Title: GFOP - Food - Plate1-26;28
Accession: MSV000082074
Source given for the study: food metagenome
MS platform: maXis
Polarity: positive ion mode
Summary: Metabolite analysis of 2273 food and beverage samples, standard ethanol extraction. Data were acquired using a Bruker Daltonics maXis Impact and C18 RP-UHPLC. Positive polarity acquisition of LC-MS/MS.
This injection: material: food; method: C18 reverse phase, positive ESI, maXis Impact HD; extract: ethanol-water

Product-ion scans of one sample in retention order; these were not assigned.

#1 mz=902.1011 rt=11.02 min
200.1188 | 3; 359.2047 | 2; 417.2514 | 4; 475.2824 | 2; 533.3344 | 2; 765.4951 | 4; 766.5082 | 3; 902.0995 | 100

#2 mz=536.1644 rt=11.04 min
147.0633 | 10; 149.0441 | 28; 167.0542 | 35; 225.0416 | 8; 239.0947 | 10; 281.0489 | 21; 299.0606 | 100; 300.0607 | 27; 301.0580 | 17; 344.9751 | 20; 345.9767 | 6; 359.0291 | 14; 415.0363 | 16; 416.0361 | 9

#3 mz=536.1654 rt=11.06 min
147.0627 | 9; 149.0444 | 32; 167.0538 | 35; 223.0624 | 5; 225.0431 | 10; 239.0943 | 12; 281.0508 | 18; 299.0608 | 100; 300.0610 | 23; 301.0598 | 14; 344.9761 | 17; 345.9751 | 8; 359.0275 | 13; 415.0371 | 17

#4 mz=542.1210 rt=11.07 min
299.0655 | 6; 300.0580 | 7; 301.0621 | 10; 302.0585 | 12; 542.1205 | 100

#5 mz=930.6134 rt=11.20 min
87.0429 | 3; 157.1216 | 2; 417.2415 | 2; 475.2893 | 3; 533.3336 | 4; 591.3802 | 3; 649.4094 | 4; 707.4580 | 3; 708.4712 | 3; 765.4974 | 3; 823.5477 | 2; 824.5521 | 3; 930.6220 | 100

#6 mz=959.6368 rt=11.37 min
99.0772 | 3; 200.1180 | 5; 417.2454 | 7; 475.2815 | 6; 533.3347 | 4; 591.3686 | 4; 649.4111 | 4; 707.4647 | 4; 708.4594 | 4; 765.4919 | 5; 766.5002 | 4; 823.5311 | 4; 957.6564 | 3; 959.6403 | 100

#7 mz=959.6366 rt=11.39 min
87.0426 | 3; 475.2855 | 4; 533.3307 | 5; 534.3335 | 3; 591.3713 | 3; 649.4161 | 5; 707.4590 | 4; 708.4681 | 3; 765.4807 | 4; 766.4911 | 3; 957.1545 | 4; 957.6642 | 3; 959.6379 | 100

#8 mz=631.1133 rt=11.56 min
628.4094 | 6; 631.1111 | 100

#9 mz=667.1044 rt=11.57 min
135.0014 | 8; 311.2881 | 7; 510.3290 | 6; 539.3492 | 6; 651.4332 | 7; 652.0997 | 7; 652.4342 | 6; 667.1049 | 100

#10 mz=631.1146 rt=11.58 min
628.4037 | 5; 629.4269 | 6; 629.4714 | 6; 631.1132 | 100

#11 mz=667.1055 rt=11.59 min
135.0002 | 4; 311.2985 | 7; 417.2433 | 5; 452.2824 | 7; 475.2841 | 4; 533.3311 | 5; 649.4187 | 7; 651.4284 | 7; 664.4606 | 5; 667.1037 | 100

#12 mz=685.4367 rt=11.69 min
683.4227 | 3; 683.5122 | 3; 685.4394 | 100

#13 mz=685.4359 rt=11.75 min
685.4360 | 100

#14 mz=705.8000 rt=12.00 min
452.2859 | 4; 475.3060 | 5; 481.8151 | 4; 495.2698 | 7; 539.3550 | 6; 551.3342 | 11; 607.3896 | 10; 663.4537 | 10; 690.1268 | 6; 690.4708 | 10; 690.7997 | 5; 691.1285 | 7; 705.7994 | 100

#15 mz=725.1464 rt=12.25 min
452.2885 | 6; 475.2969 | 5; 591.3727 | 5; 685.4412 | 82; 686.4362 | 22; 687.4375 | 8; 709.4865 | 7; 709.8113 | 6; 710.1419 | 5; 710.4885 | 5; 725.1483 | 100
